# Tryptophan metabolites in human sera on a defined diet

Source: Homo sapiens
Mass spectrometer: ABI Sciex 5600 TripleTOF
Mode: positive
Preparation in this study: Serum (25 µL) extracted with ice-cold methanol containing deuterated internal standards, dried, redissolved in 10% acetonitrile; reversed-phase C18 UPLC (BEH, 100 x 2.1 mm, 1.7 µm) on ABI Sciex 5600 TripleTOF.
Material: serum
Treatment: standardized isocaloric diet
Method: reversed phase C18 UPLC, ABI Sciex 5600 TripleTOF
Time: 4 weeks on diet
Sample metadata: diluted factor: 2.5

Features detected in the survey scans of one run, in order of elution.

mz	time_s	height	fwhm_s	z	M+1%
488.539	984	3.1e2	18	-	-
487.398	984	3.0e2	9	-	-
247.268	984	2.4e2	21	-	-
397.378	984	2.4e2	133	-	-
409.314	984	1.6e2	14	-	-
364.300	984	1.6e2	23	-	-
298.344	984	1.4e2	14	-	-
416.328	984	1.4e2	11	-	-
391.879	984	1.4e2	41	-	-
387.800	984	1.4e2	9	-	-
424.827	984	1.2e2	11	-	-
379.359	984	1.1e2	46	-	-
250.279	984	1.1e2	21	-	-
433.416	984	1.1e2	18	-	-
373.288	984	1.0e2	16	-	-
437.334	984	7.4e1	21	-	-
297.198	984	5.1e1	23	-	-
356.332	987	4.5e2	25	-	-
263.264	987	4.4e2	9	-	-
499.385	987	3.8e2	18	-	-
385.375	987	2.3e2	23	-	-
375.330	987	1.6e2	23	-	-
423.819	987	1.3e2	37	-	-
349.222	987	9.4e1	25	-	-
185.170	987	8.5e1	14	-	-
51.013	987	5.9e1	16	-	-
315.292	987	5.7e1	23	-	-
365.347	987	4.9e1	28	-	-
135.129	989	6.2e2	11	-	-
194.170	989	5.5e2	7	-	-
170.170	989	4.9e2	9	-	-
403.397	989	4.6e2	7	-	-
399.816	989	3.2e2	39	2	60
153.141	989	2.1e2	14	-	-
397.880	989	2.0e2	18	-	-
311.286	989	1.9e2	23	-	-
173.095	989	1.5e2	76	-	-
404.406	989	1.3e2	14	-	-
273.196	989	1.3e2	18	-	-
301.175	989	1.2e2	9	-	-
